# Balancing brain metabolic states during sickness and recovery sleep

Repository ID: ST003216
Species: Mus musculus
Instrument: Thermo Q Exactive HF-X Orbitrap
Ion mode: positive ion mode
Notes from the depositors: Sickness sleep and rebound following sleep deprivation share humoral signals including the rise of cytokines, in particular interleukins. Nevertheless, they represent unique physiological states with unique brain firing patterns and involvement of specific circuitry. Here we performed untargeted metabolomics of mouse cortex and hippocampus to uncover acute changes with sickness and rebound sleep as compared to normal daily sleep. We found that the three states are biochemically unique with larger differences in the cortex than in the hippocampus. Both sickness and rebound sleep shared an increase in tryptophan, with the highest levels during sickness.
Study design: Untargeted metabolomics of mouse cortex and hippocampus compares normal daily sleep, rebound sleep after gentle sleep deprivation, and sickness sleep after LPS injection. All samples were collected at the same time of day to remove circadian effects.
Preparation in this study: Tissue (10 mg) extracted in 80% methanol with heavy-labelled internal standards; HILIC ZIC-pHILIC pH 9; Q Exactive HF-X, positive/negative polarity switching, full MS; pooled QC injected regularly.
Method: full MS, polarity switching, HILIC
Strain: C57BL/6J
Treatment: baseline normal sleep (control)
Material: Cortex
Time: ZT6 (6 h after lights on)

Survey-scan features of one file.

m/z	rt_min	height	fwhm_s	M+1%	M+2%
221.0765	9.96	3.6e5	11	-	-
643.9631	9.96	3.2e5	4	-	-
687.0050	9.96	3.1e5	7	-	-
379.9356	9.98	7.4e5	16	-	-
482.9542	9.98	3.2e5	8	-	-
502.9439	10.00	2.9e6	7	6	-
142.0230	10.00	4.5e5	6	-	-
486.9841	10.00	2.7e5	7	-	-
600.9207	10.00	2.7e5	7	-	-
459.9018	10.02	4.9e6	8	5	3
317.9898	10.02	1.2e6	13	-	-
465.0775	10.02	7.7e5	9	11	-
248.0872	10.02	4.4e5	9	-	-
443.9419	10.02	4.3e5	9	-	-
481.8839	10.02	3.7e5	10	-	-
240.0028	10.02	2.8e5	8	-	-
372.0448	10.02	2.6e5	12	-	-
112.0504	10.03	2.4e6	9	-	-
335.0730	10.03	1.0e6	7	-	-
116.0106	10.03	9.6e5	9	-	-
439.9120	10.03	3.9e5	12	-	-
149.0596	10.03	3.9e5	82	-	-
196.9609	10.05	4.2e6	7	-	-
338.0757	10.05	3.4e6	8	7	-
140.0106	10.05	2.2e6	9	-	-
81.0334	10.05	1.1e6	8	-	-
97.0283	10.05	1.1e6	9	-	-
212.0991	10.05	9.3e5	13	-	-
181.0705	10.05	5.2e5	8	-	-
212.1025	10.05	4.3e5	45	-	-
514.8364	10.05	3.1e5	7	-	-
416.8598	10.07	4.7e6	9	5	3
400.9000	10.07	8.1e5	8	-	-
127.0389	10.07	5.3e5	10	-	-
438.8417	10.07	5.2e5	11	-	-
433.8864	10.07	3.4e5	9	-	-
120.9660	10.07	2.8e5	11	-	-
336.8935	10.09	1.9e6	13	6	-
274.9477	10.09	6.5e5	11	-	-
494.8468	10.09	4.1e5	10	-	-
654.7696	10.09	3.7e5	8	-	-
599.8348	10.09	3.6e5	11	-	-
353.9201	10.09	3.0e5	11	-	-
203.0524	10.11	5.7e6	10	5	-
437.1330	10.11	1.7e6	8	14	-
244.0789	10.11	9.5e5	10	-	-
383.1153	10.11	9.1e5	10	12	-
212.0695	10.11	6.5e5	43	-	-
540.8328	10.11	3.4e5	10	-	-
219.0263	10.11	3.1e5	10	-	-
556.7926	10.11	3.0e5	10	-	-
233.1130	10.13	5.2e6	8	8	-
256.9274	10.13	1.2e6	13	-	-
243.0262	10.15	8.4e5	9	-	-
278.0631	10.15	7.3e5	9	-	-
216.0865	10.15	6.4e5	9	-	-
261.0367	10.15	6.2e5	9	-	-
402.0555	10.15	5.9e5	9	-	-
171.1127	10.17	4.1e6	22	-	-
283.0185	10.17	1.1e6	8	-	-
285.1206	10.17	7.0e5	15	11	-
212.0891	10.17	5.8e5	23	-	-
109.0284	10.18	1.9e6	15	-	-
144.1019	10.20	1.8e6	8	-	-
562.1540	10.20	7.7e5	9	17	-
116.1069	10.20	2.7e5	19	-	-
588.0859	10.22	2.8e5	8	-	-
112.0505	10.24	2.5e6	9	5	-
623.0306	10.24	3.8e5	9	-	-
219.1338	10.24	3.1e5	9	-	-
469.0492	10.24	3.1e5	8	-	-
223.0745	10.26	3.8e6	6	7	3
268.1023	10.26	8.9e5	11	-	-
346.0405	10.26	7.7e5	8	-	-
110.0712	10.32	1.2e6	26	-	-
191.0661	10.32	7.7e5	8	-	-
176.9615	10.33	1.6e6	26	-	-
219.0051	10.33	7.4e5	7	-	-
316.9038	10.33	5.1e5	28	-	-
237.0155	10.33	4.5e5	9	-	-
313.0289	10.33	3.0e5	8	-	-
273.0365	10.33	3.0e5	11	-	-
278.9094	10.33	2.8e5	19	-	-
303.0470	10.39	1.1e6	8	9	-
338.8857	10.39	2.9e5	16	-	-
426.9907	10.41	5.2e5	10	-	-
405.0088	10.43	5.5e6	9	9	2
584.0880	10.43	1.8e6	8	19	-
580.9724	10.43	6.7e5	9	-	-
97.0283	10.43	5.8e5	7	-	-
212.0893	10.43	5.0e5	17	-	-
502.9854	10.43	3.3e5	9	-	-
589.0433	10.45	7.4e5	8	17	-
291.1294	10.49	3.5e6	7	9	-
124.0869	10.49	3.3e6	17	-	-
194.0844	10.50	5.1e6	64	-	-
171.1127	10.50	4.5e6	35	-	-
114.0661	10.50	3.0e6	112	-	-
125.0708	10.50	1.9e6	7	-	-
262.0502	10.50	3.2e5	31	-	-
